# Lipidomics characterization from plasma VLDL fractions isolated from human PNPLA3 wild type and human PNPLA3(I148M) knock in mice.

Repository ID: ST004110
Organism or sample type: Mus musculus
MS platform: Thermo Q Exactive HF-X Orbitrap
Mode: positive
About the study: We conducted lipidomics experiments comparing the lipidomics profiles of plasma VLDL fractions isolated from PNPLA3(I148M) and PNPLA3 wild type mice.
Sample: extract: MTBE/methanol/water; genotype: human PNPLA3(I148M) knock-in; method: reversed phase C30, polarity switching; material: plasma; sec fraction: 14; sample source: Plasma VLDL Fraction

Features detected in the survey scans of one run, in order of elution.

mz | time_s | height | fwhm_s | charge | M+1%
263.187 | 858 | 9.7e4 | 21 | - | -
278.160 | 859 | 1.1e5 | 15 | - | -
219.086 | 859 | 9.7e4 | 44 | - | -
792.554 | 860 | 1.2e5 | 5 | - | -
295.213 | 860 | 1.2e5 | 24 | - | -
238.166 | 860 | 1.1e5 | 10 | - | -
207.149 | 860 | 1.0e5 | 22 | - | -
752.608 | 860 | 9.8e4 | 6 | - | -
281.233 | 860 | 9.5e4 | 5 | - | -
532.440 | 860 | 1.1e5 | 8 | - | -
381.340 | 860 | 1.1e5 | 10 | - | -
429.319 | 860 | 1.0e5 | 17 | - | -
506.513 | 860 | 1.0e5 | 38 | - | -
494.476 | 860 | 1.0e5 | 8 | - | -
343.246 | 861 | 1.1e5 | 11 | - | -
279.158 | 861 | 1.1e5 | 58 | - | -
665.461 | 861 | 9.7e4 | 9 | - | -
202.144 | 862 | 1.1e5 | 49 | - | -
605.599 | 862 | 1.1e5 | 14 | - | -
487.361 | 862 | 1.0e5 | 7 | - | -
478.482 | 862 | 1.0e5 | 11 | - | -
668.618 | 862 | 1.0e5 | 17 | - | -
343.045 | 862 | 9.3e4 | 10 | - | -
338.108 | 863 | 1.9e5 | 320 | - | -
537.396 | 863 | 1.4e5 | 13 | - | -
405.126 | 863 | 1.4e5 | 35 | - | -
744.674 | 863 | 9.6e4 | 11 | - | -
271.188 | 864 | 1.0e5 | 6 | - | -
338.217 | 865 | 1.1e5 | 52 | - | -
245.161 | 865 | 1.1e5 | 14 | - | -
266.139 | 865 | 9.6e4 | 10 | - | -
228.117 | 866 | 1.4e5 | 96 | - | -
294.228 | 866 | 1.2e5 | 12 | - | -
319.224 | 866 | 1.1e5 | 14 | - | -
223.070 | 866 | 9.6e4 | 10 | - | -
667.663 | 867 | 1.1e5 | 28 | - | -
786.685 | 867 | 1.1e5 | 10 | - | -
264.181 | 867 | 1.1e5 | 12 | - | -
538.539 | 868 | 1.7e5 | 9 | - | -
339.051 | 868 | 1.1e5 | 13 | - | -
219.086 | 868 | 1.1e5 | 5 | - | -
476.307 | 868 | 1.1e5 | 43 | - | -
261.242 | 868 | 9.6e4 | 4 | - | -
328.285 | 869 | 1.1e5 | 30 | - | -
281.160 | 869 | 1.0e5 | 14 | - | -
204.124 | 869 | 1.0e5 | 68 | - | -
559.518 | 869 | 2.4e5 | 12 | - | -
421.352 | 869 | 1.4e5 | 78 | - | -
645.498 | 869 | 1.1e5 | 18 | - | -
331.209 | 869 | 1.0e5 | 18 | - | -
220.935 | 870 | 1.2e5 | 53 | - | -
256.087 | 870 | 1.2e5 | 15 | - | -
277.202 | 870 | 1.1e5 | 69 | - | -
321.264 | 870 | 1.0e5 | 18 | - | -
218.108 | 870 | 9.8e4 | 6 | - | -
982.863 | 871 | 3.8e5 | 11 | - | -
537.536 | 871 | 3.6e5 | 15 | - | -
335.219 | 871 | 1.0e5 | 31 | - | -
302.234 | 871 | 9.8e4 | 32 | - | -
1068.942 | 872 | 3.9e5 | 9 | 1 | 67
998.887 | 872 | 3.1e5 | 9 | 1 | 45
1158.012 | 872 | 2.2e5 | 10 | - | -
246.214 | 872 | 1.6e5 | 9 | - | -
1096.971 | 872 | 1.5e5 | 6 | 1 | 74
313.996 | 872 | 1.1e5 | 21 | - | -
227.212 | 872 | 1.0e5 | 10 | - | -
235.192 | 872 | 1.0e5 | 38 | - | -
1041.930 | 873 | 3.5e5 | 8 | - | -
245.963 | 873 | 2.4e5 | 9 | 2 | 40
1067.944 | 873 | 2.2e5 | 5 | - | -
245.971 | 873 | 1.9e5 | 8 | - | -
246.222 | 873 | 1.5e5 | 8 | - | -
251.459 | 873 | 1.3e5 | 5 | - | -
430.364 | 873 | 1.2e5 | 49 | - | -
246.121 | 873 | 1.1e5 | 10 | - | -
1113.969 | 873 | 1.1e5 | 3 | - | -
340.332 | 873 | 1.1e5 | 10 | - | -
251.710 | 873 | 1.0e5 | 5 | - | -
251.466 | 873 | 9.6e4 | 4 | - | -
981.860 | 874 | 4.0e5 | 12 | - | -
1008.949 | 874 | 1.5e5 | 6 | - | -
557.446 | 874 | 1.4e5 | 174 | - | -
546.286 | 874 | 1.3e5 | 8 | - | -
392.288 | 874 | 1.1e5 | 49 | - | -
243.019 | 874 | 1.1e5 | 16 | - | -
215.175 | 874 | 1.0e5 | 4 | - | -
1159.016 | 875 | 2.0e5 | 6 | - | -
665.600 | 875 | 1.8e5 | 14 | - | -
476.307 | 875 | 1.1e5 | 12 | - | -
1051.971 | 876 | 2.0e5 | 8 | 1 | 79
364.306 | 876 | 1.1e5 | 57 | - | -
747.524 | 876 | 9.8e4 | 9 | - | -
211.144 | 876 | 9.7e4 | 6 | - | -
1004.845 | 877 | 2.9e5 | 12 | - | -
1007.943 | 877 | 1.6e5 | 5 | - | -
1022.961 | 877 | 1.4e5 | 5 | - | -
233.154 | 877 | 1.2e5 | 101 | - | -
679.635 | 877 | 1.2e5 | 69 | - | -
668.618 | 877 | 1.2e5 | 24 | - | -
256.191 | 877 | 1.2e5 | 39 | - | -
961.892 | 878 | 1.5e5 | 9 | - | -
224.782 | 878 | 1.3e5 | 37 | - | -
209.165 | 878 | 1.2e5 | 67 | - | -
665.461 | 878 | 1.1e5 | 14 | - | -
263.187 | 878 | 9.6e4 | 11 | - | -
338.217 | 878 | 1.3e5 | 27 | - | -
496.385 | 879 | 1.2e5 | 105 | - | -
227.100 | 879 | 1.1e5 | 9 | - | -
595.523 | 880 | 1.2e5 | 7 | - | -
216.146 | 880 | 1.1e5 | 28 | - | -
227.212 | 880 | 9.6e4 | 11 | - | -
295.224 | 881 | 1.3e5 | 23 | - | -
302.305 | 881 | 1.1e5 | 64 | - | -
287.146 | 882 | 1.3e5 | 11 | - | -
487.361 | 882 | 1.1e5 | 49 | - | -
768.555 | 883 | 2.0e5 | 8 | - | -
565.480 | 883 | 1.1e5 | 11 | - | -
281.160 | 883 | 1.1e5 | 5 | - | -
560.525 | 884 | 2.7e5 | 14 | - | -
277.202 | 884 | 1.1e5 | 46 | - | -
341.230 | 884 | 1.1e5 | 11 | - | -
261.196 | 884 | 1.0e5 | 9 | - | -
381.340 | 885 | 1.5e5 | 73 | - | -
225.196 | 885 | 1.0e5 | 10 | - | -
648.562 | 885 | 1.4e5 | 9 | - | -
215.175 | 885 | 1.0e5 | 12 | - | -
337.138 | 885 | 1.0e5 | 9 | - | -
271.188 | 885 | 9.6e4 | 9 | - | -
265.177 | 886 | 1.2e5 | 44 | - | -
219.086 | 886 | 1.1e5 | 16 | - | -
755.621 | 886 | 9.7e4 | 12 | - | -
248.187 | 886 | 9.5e4 | 17 | - | -
625.577 | 887 | 1.4e5 | 11 | - | -
684.557 | 887 | 1.2e5 | 5 | - | -
226.167 | 887 | 9.9e4 | 4 | - | -
647.559 | 888 | 3.3e5 | 11 | - | -
307.249 | 888 | 1.3e5 | 95 | - | -
665.601 | 888 | 1.2e5 | 7 | - | -
217.120 | 888 | 9.4e4 | 9 | - | -
271.176 | 889 | 1.1e5 | 19 | - | -
293.209 | 890 | 1.2e5 | 111 | - | -
321.204 | 890 | 1.1e5 | 6 | - | -
268.102 | 890 | 1.1e5 | 22 | - | -
309.167 | 890 | 1.1e5 | 28 | - | -
226.012 | 890 | 1.1e5 | 12 | - | -
223.070 | 890 | 9.8e4 | 9 | - | -
275.277 | 890 | 9.8e4 | 27 | - | -
337.198 | 890 | 9.4e4 | 6 | - | -
246.243 | 891 | 1.2e5 | 94 | - | -
365.193 | 891 | 1.1e5 | 9 | - | -
429.319 | 891 | 1.1e5 | 25 | - | -
204.124 | 891 | 1.1e5 | 9 | - | -
266.223 | 891 | 9.8e4 | 11 | - | -
281.160 | 891 | 9.4e4 | 11 | - | -
413.324 | 892 | 1.0e5 | 18 | - | -
353.230 | 892 | 9.4e4 | 18 | - | -
240.190 | 892 | 1.1e5 | 59 | - | -
329.029 | 892 | 1.1e5 | 11 | - | -
224.782 | 893 | 1.0e5 | 40 | - | -
532.530 | 894 | 1.6e5 | 26 | - | -
220.935 | 895 | 1.4e5 | 32 | - | -
266.148 | 895 | 1.2e5 | 53 | - | -
494.476 | 896 | 9.6e4 | 22 | - | -
541.451 | 897 | 1.4e5 | 218 | - | -
407.335 | 897 | 1.2e5 | 8 | - | -
340.332 | 897 | 1.1e5 | 20 | - | -
240.171 | 897 | 1.1e5 | 35 | - | -
264.181 | 897 | 1.1e5 | 9 | - | -
331.209 | 897 | 1.0e5 | 11 | - | -
263.187 | 897 | 1.0e5 | 28 | - | -
744.554 | 898 | 2.1e5 | 11 | 1 | 64
337.161 | 898 | 9.5e4 | 7 | - | -
595.524 | 899 | 1.5e5 | 26 | - | -
476.307 | 899 | 9.6e4 | 6 | - | -
309.131 | 900 | 1.4e5 | 138 | - | -
343.246 | 900 | 1.0e5 | 21 | - | -
256.191 | 901 | 1.1e5 | 15 | - | -
785.233 | 902 | 1.8e5 | 4 | 1 | 58
291.254 | 902 | 1.1e5 | 11 | - | -
1021.832 | 903 | 1.1e5 | 21 | - | -
665.599 | 903 | 1.1e5 | 19 | - | -
248.045 | 903 | 1.0e5 | 16 | - | -
720.614 | 904 | 1.4e5 | 6 | - | -
405.126 | 904 | 1.3e5 | 34 | - | -
235.191 | 904 | 1.1e5 | 42 | - | -
629.503 | 904 | 1.0e5 | 13 | - | -
601.472 | 906 | 1.3e5 | 144 | - | -
281.233 | 906 | 1.1e5 | 17 | - | -
812.617 | 907 | 3.9e5 | 11 | 1 | 44
335.219 | 907 | 1.1e5 | 48 | - | -
353.193 | 907 | 1.0e5 | 15 | - | -
432.238 | 907 | 1.3e5 | 13 | - | -
339.052 | 907 | 1.0e5 | 19 | - | -
335.255 | 907 | 9.8e4 | 41 | - | -
494.476 | 909 | 1.0e5 | 11 | - | -
337.198 | 909 | 9.6e4 | 17 | - | -
226.012 | 910 | 1.3e5 | 15 | - | -
266.223 | 910 | 9.3e4 | 13 | - | -
266.138 | 911 | 1.0e5 | 25 | - | -
645.498 | 911 | 9.8e4 | 48 | - | -
